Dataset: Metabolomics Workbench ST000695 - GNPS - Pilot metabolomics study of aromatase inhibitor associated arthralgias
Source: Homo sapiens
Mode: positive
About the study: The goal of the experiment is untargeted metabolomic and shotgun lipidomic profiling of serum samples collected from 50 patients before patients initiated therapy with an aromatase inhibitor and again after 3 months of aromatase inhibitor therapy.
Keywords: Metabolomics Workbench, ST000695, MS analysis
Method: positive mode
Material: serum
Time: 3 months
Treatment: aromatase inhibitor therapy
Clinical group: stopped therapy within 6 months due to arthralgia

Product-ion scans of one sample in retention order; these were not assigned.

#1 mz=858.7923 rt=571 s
Mz = [547.4678, 549.4849, 858.7878, 841.6816, 575.4998, 613.4724, 195.0374, 543.4321, 587.4623, 599.5029]
int = [100, 51, 38, 22, 18, 6, 4, 3, 3, 3]

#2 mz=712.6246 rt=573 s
Mz = [439.3778, 551.5034, 411.3455, 523.4693, 467.4074, 495.4362, 579.5234, 579.5517, 313.2762, 183.1742]
int = [100, 43, 39, 35, 34, 31, 23, 9, 4, 3]

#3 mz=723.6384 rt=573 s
Mz = [723.6340, 59.0638, 706.4962, 688.6400]
int = [100, 11, 10, 7]

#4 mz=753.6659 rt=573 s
Mz = [753.6621, 59.0637, 694.5171]
int = [100, 17, 4]

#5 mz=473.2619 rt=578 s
Mz = [473.2674, 195.0343, 237.0793, 59.0625, 279.0866, 134.9830, 116.9672, 412.9632, 279.1028, 279.1210]
int = [100, 91, 54, 28, 22, 16, 12, 11, 9, 9]

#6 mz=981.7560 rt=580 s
Mz = [981.7554, 787.5980, 281.0510, 184.0719, 504.1070, 59.0632, 355.0692, 787.6702, 786.5957, 896.6683]
int = [100, 30, 5, 4, 4, 4, 4, 3, 3, 3]

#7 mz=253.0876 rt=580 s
Mz = [195.0364, 116.9687, 59.0634, 253.0882, 134.9783, 114.9537, 88.9373]
int = [100, 73, 41, 13, 6, 4, 3]

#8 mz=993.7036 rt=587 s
Mz = [195.0364, 648.5001, 647.5015, 976.7409, 116.9680, 696.5034, 645.4790, 671.5089, 673.5377, 674.5003]
int = [100, 38, 21, 8, 6, 5, 5, 5, 5, 4]

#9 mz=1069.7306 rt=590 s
Mz = [1069.7327, 195.0352, 875.6965, 874.6709, 116.9688, 873.6923, 874.7376, 647.5112]
int = [100, 81, 34, 5, 5, 3, 3, 2]

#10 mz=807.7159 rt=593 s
Mz = [807.7205, 184.0724, 59.0641, 624.4990, 525.5322, 748.4800, 509.4560, 772.6445, 748.5453, 185.0766]
int = [100, 11, 10, 2, 2, 2, 2, 2, 2, 1]

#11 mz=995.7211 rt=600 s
Mz = [195.0361, 650.5221, 649.5145, 978.7543, 648.5014, 647.5006, 116.9683, 849.6994, 845.7368, 801.6839]
int = [100, 42, 24, 9, 9, 7, 5, 4, 3, 3]

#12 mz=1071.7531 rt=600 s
Mz = [1071.7493, 195.0362, 877.7130, 116.9683, 876.6927]
int = [100, 87, 17, 5, 3]

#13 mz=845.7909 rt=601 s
Mz = [548.4725, 600.5048, 547.4698, 828.7124, 574.4889, 599.5019, 550.4897, 573.4861, 546.4587, 572.4751]
int = [100, 88, 75, 69, 63, 46, 44, 33, 33, 29]

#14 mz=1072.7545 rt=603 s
Mz = [1072.7499, 195.0360, 878.7127, 196.0374, 878.7456, 116.9671, 877.6998]
int = [100, 91, 13, 11, 4, 3, 2]

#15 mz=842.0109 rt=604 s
Mz = [783.5695, 184.0735, 544.5334, 509.4732, 544.5513, 259.0569, 549.4821, 547.4772, 570.5487, 554.5188]
int = [100, 84, 65, 63, 53, 36, 31, 31, 25, 25]

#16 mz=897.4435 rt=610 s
Mz = [599.5010, 601.5162, 597.4848, 600.5043, 880.7412, 879.7403, 602.5193, 575.5009, 598.4882, 576.5032]
int = [100, 69, 58, 45, 40, 37, 32, 31, 28, 16]

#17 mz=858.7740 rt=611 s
Mz = [561.4857, 599.5023, 601.5175, 563.5015, 559.4697, 841.7226, 573.4850, 585.4858, 587.5002, 603.5304]
int = [100, 63, 59, 43, 42, 39, 28, 17, 15, 15]

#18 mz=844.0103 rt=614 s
Mz = [544.5420, 785.6097, 184.0738, 826.7925, 575.5215, 571.4692, 250.2539, 544.5670, 785.5632, 600.4907]
int = [100, 48, 45, 34, 24, 17, 16, 13, 12, 11]

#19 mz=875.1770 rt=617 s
Mz = [577.5075, 576.5040, 601.5083, 600.5048, 575.4966, 857.7462, 574.4894, 603.5231, 602.5202, 579.5237]
int = [100, 92, 82, 63, 62, 58, 31, 26, 20, 19]

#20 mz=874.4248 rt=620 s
Mz = [576.5050, 600.5054, 575.5005, 574.4893, 577.5120, 578.5207, 856.7428, 599.5012, 601.5105, 602.5189]
int = [100, 73, 53, 35, 34, 30, 29, 28, 25, 22]

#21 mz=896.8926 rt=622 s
Mz = [551.5014, 623.5009, 575.5019, 577.5179, 879.7359, 599.5011, 597.4858, 549.4814, 313.2722, 601.5130]
int = [100, 81, 73, 48, 41, 23, 17, 11, 10, 7]

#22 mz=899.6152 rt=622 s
Mz = [600.5056, 602.5206, 882.7590, 599.5019, 601.5176, 578.5212, 577.5176, 604.5369, 626.5212, 576.5059]
int = [100, 96, 81, 64, 64, 63, 43, 42, 38, 24]

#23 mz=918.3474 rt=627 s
Mz = [613.8895, 918.3470, 612.8846, 614.8962]
int = [100, 79, 15, 14]

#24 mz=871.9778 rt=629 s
Mz = [572.5695, 854.7280, 571.4680, 599.4976, 576.5181, 574.4968, 600.4932, 598.5718, 813.7108, 576.4958]
int = [100, 82, 34, 29, 28, 28, 23, 23, 20, 17]

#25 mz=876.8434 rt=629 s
Mz = [577.5078, 603.5229, 602.5198, 576.5040, 579.5217, 578.5189, 575.5009, 601.5173, 859.7629, 605.5383]
int = [100, 96, 90, 88, 79, 79, 39, 32, 31, 17]

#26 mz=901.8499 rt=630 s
Mz = [602.5191, 601.5156, 604.5345, 603.5322, 884.7750, 600.5057, 628.5372, 599.5027, 578.5215, 866.7656]
int = [100, 78, 76, 58, 57, 25, 17, 14, 12, 9]

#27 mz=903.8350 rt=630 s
Mz = [603.5258, 604.5311, 602.5212, 605.5400, 606.5433, 886.7840, 601.5142, 629.5388, 630.5464, 600.5073]
int = [100, 99, 59, 56, 41, 35, 21, 6, 5, 5]

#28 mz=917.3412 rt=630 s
Mz = [917.3430, 612.8838, 613.8917, 611.8759, 614.8925]
int = [100, 82, 46, 7, 4]

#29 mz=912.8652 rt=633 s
Mz = [591.5318, 894.8605, 613.5179, 625.5172, 895.7719, 632.6313, 630.6167, 264.2695, 614.6219, 615.5348]
int = [100, 70, 27, 25, 24, 14, 12, 11, 10, 10]

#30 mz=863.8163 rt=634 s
Mz = [564.5058, 590.5215, 563.5018, 604.5370, 578.5209, 589.5173, 576.5049, 577.5162, 566.5195, 603.5314]
int = [100, 60, 54, 40, 38, 27, 22, 21, 17, 16]

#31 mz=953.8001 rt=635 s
Mz = [654.5507, 936.8046, 604.5342, 653.5454, 603.5332, 680.5654, 578.5184, 656.5684, 577.5176, 652.5359]
int = [100, 85, 55, 46, 32, 24, 16, 12, 10, 9]

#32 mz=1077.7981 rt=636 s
Mz = [1077.7932, 195.0355, 883.7604, 882.7661, 881.7360, 882.7338, 877.8202, 881.7642, 184.0733, 116.9686]
int = [100, 84, 81, 16, 8, 6, 6, 5, 3, 3]

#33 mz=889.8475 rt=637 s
Mz = [590.5205, 592.5356, 602.5211, 589.5159, 591.5312, 601.5183, 604.5356, 871.8699, 872.7742, 616.5359]
int = [100, 66, 65, 47, 33, 29, 25, 16, 15, 11]

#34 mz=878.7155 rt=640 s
Mz = [578.5196, 579.5222, 605.5392, 604.5360, 577.5162, 603.5325, 861.7780, 576.5052, 580.5345, 581.5383]
int = [100, 92, 74, 74, 48, 23, 7, 5, 4, 4]

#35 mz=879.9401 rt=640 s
Mz = [579.5244, 580.5274, 605.5400, 578.5205, 606.5435, 604.5365, 577.5152, 862.7809, 603.5319, 581.5375]
int = [100, 76, 63, 59, 53, 31, 16, 6, 6, 3]

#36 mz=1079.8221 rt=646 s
Mz = [1079.8149, 195.0352, 116.9678, 629.5483]
int = [100, 88, 4, 4]

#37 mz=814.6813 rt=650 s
Mz = [814.6830, 184.0728, 185.0764, 369.3564, 796.6724, 672.5616, 812.0559, 523.4973, 453.3606]
int = [100, 22, 4, 2, 2, 1, 1, 1, 1]

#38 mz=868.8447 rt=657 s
Mz = [581.5405, 580.5375, 579.5333]
int = [100, 93, 26]

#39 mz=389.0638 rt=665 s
Mz = [195.0362, 116.9683, 371.0540, 389.0644, 134.9789]
int = [100, 25, 21, 7, 4]

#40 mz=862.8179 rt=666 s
Mz = [862.8106, 589.5508, 563.5364, 577.5212, 565.5545, 845.7913, 603.5343, 575.5117, 605.5477, 591.5614]
int = [100, 67, 61, 20, 13, 10, 9, 6, 5, 4]

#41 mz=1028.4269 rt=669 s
Mz = [1028.4348, 635.9373, 634.9304, 761.0052, 834.6141, 636.9388, 903.3531, 634.8831, 633.8975, 761.0375]
int = [100, 85, 55, 8, 8, 5, 4, 3, 3, 3]

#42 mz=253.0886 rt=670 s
Mz = [195.0357, 116.9682, 59.0631, 253.0870, 134.9776, 88.9378, 152.9886]
int = [100, 63, 41, 10, 6, 2, 2]

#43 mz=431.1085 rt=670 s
Mz = [237.0824, 195.0356, 116.9685, 431.1102, 134.9784]
int = [100, 65, 16, 11, 4]

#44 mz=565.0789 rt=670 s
Mz = [371.0541, 195.0354, 329.0081, 565.0824, 310.9987, 268.9461, 116.9696, 184.8609]
int = [100, 27, 12, 10, 5, 4, 3, 2]

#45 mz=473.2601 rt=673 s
Mz = [473.2600, 195.0355, 237.0815, 59.0629, 279.0931, 116.9683, 388.2064, 201.0496, 152.9893]
int = [100, 69, 59, 20, 17, 13, 2, 2, 2]

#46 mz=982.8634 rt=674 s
Mz = [982.8652, 685.6130, 788.6130, 601.5170, 683.5897, 788.6647, 184.0731, 965.8700, 965.8384, 579.5262]
int = [100, 21, 16, 14, 11, 4, 3, 3, 2, 2]

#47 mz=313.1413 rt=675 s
Mz = [149.0237, 91.0554, 205.0862, 296.2281, 296.1929, 295.2252, 226.9888, 59.0625, 295.1732, 222.1195]
int = [100, 87, 22, 10, 7, 6, 6, 5, 4, 4]

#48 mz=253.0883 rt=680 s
Mz = [195.0361, 116.9682, 59.0631, 253.0896, 134.9797, 152.9874, 88.9386]
int = [100, 62, 40, 16, 5, 3, 3]

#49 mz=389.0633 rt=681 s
Mz = [195.0357, 116.9682, 371.0524, 389.0635, 134.9780]
int = [100, 25, 21, 8, 3]

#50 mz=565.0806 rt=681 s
Mz = [371.0545, 195.0351, 329.0078, 311.0025, 565.0788, 116.9696, 268.9482, 353.0378]
int = [100, 26, 14, 6, 5, 3, 3, 2]

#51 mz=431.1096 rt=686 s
Mz = [237.0829, 195.0357, 116.9678, 431.1100, 134.9782]
int = [100, 63, 13, 10, 3]

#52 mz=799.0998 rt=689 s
Mz = [411.0453, 217.0170, 605.0739, 799.0995, 587.0598, 393.0325, 781.0924]
int = [100, 56, 35, 20, 5, 2, 2]

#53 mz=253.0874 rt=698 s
Mz = [195.0365, 116.9683, 59.0635, 253.0898, 134.9785, 152.9888, 88.9378]
int = [100, 59, 37, 11, 5, 3, 2]

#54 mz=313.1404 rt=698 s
Mz = [149.0228, 91.0557, 313.1412, 205.0820, 295.1725, 226.9877, 105.0290, 59.0621, 121.0277, 239.0720]
int = [100, 96, 64, 39, 19, 16, 10, 9, 8, 8]

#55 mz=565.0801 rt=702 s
Mz = [371.0540, 195.0357, 329.0074, 565.0808, 310.9969, 268.9485, 116.9691, 353.0401]
int = [100, 23, 13, 10, 5, 3, 3, 3]

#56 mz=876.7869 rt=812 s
Mz = [876.7963, 577.5172, 603.5321, 579.5256, 576.5025, 602.5193, 575.5007, 859.7696, 578.5239, 605.5446]
int = [100, 55, 33, 3, 3, 3, 2, 2, 1, 1]

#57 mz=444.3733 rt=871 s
Mz = [444.3747, 59.0633, 427.3061, 315.1785, 250.1747, 427.3760, 384.2040, 185.1138, 384.2323, 195.0348]
int = [100, 46, 38, 29, 27, 12, 9, 8, 7, 4]

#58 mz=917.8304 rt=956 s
Mz = [917.8219, 59.0627, 832.5757, 840.4911, 195.0305]
int = [100, 6, 6, 2, 1]

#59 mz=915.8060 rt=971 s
Mz = [915.8128, 721.5020, 59.0624, 721.4906]
int = [100, 5, 2, 1]

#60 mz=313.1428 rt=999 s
Mz = [149.0232, 91.0550, 313.1451, 205.0880, 296.2014, 226.9881, 105.0289, 62.9862, 59.0637, 121.0301]
int = [100, 87, 50, 28, 16, 11, 7, 4, 4, 4]
